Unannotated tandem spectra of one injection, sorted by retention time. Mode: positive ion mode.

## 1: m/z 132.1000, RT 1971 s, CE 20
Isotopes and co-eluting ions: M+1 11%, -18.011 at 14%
86.096 999
89.071 209

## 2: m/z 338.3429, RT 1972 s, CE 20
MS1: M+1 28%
90.055 999
338.341 926

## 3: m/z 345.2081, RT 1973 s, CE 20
345.207 999

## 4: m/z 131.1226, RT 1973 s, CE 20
69.069 194
86.096 999
89.071 217

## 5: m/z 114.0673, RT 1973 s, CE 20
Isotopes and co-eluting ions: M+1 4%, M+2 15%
70.065 999
114.067 686

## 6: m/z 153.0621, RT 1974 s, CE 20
95.061 999

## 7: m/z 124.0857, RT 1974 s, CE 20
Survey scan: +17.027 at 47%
84.044 708
108.045 636
122.097 999

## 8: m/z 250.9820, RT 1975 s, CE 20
196.965 675
223.977 999
241.986 815

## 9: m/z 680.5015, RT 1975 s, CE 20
607.400 214
663.456 999
664.455 491
665.462 124

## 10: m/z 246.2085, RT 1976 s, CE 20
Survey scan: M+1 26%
246.206 999

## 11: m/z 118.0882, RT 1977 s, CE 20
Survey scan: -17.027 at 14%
72.081 999

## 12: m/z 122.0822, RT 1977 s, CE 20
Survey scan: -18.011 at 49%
122.097 999

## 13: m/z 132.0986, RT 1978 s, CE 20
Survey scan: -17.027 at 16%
86.096 999

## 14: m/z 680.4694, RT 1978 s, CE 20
607.395 200
608.397 100
663.455 999
664.459 361
665.454 150

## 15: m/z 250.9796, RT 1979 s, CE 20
196.965 442
223.975 999
241.987 879

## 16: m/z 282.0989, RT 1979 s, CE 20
73.029 605
282.101 999

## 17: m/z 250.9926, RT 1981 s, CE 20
196.965 451
223.977 999
241.987 936

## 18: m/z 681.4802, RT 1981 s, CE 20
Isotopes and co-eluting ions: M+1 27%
607.388 177
663.452 999
664.457 502
665.455 129

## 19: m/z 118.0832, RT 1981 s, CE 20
72.081 999

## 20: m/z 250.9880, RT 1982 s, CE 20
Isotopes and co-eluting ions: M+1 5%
196.965 249
223.976 915
241.987 999
250.987 504

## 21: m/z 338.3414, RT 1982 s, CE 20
90.055 999
338.342 702

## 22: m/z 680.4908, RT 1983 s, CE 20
607.399 166
608.399 98
663.456 999
664.461 393
665.466 96

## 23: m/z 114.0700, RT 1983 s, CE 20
70.065 896
114.066 999

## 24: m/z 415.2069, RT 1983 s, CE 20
119.085 999

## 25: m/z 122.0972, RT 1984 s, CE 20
122.097 999

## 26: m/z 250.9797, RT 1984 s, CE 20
196.965 516
223.976 973
241.987 999

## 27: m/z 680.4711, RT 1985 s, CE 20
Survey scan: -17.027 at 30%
607.394 204
608.392 143
663.454 999
664.459 500
665.461 117

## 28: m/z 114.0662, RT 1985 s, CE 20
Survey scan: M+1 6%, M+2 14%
70.065 999
114.066 854

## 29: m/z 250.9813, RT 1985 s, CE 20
196.964 563
223.976 925
241.988 999

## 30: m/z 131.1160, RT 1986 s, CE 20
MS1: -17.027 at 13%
86.096 999

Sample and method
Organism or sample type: Homo sapiens
MS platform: Bruker Impact II QqTOF
Method: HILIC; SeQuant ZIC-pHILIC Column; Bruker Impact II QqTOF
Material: serum
Clinical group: compensated NAFLD-related cirrhosis
Run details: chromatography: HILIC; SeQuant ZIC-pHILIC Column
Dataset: Cirrhosis-related metabolomics study
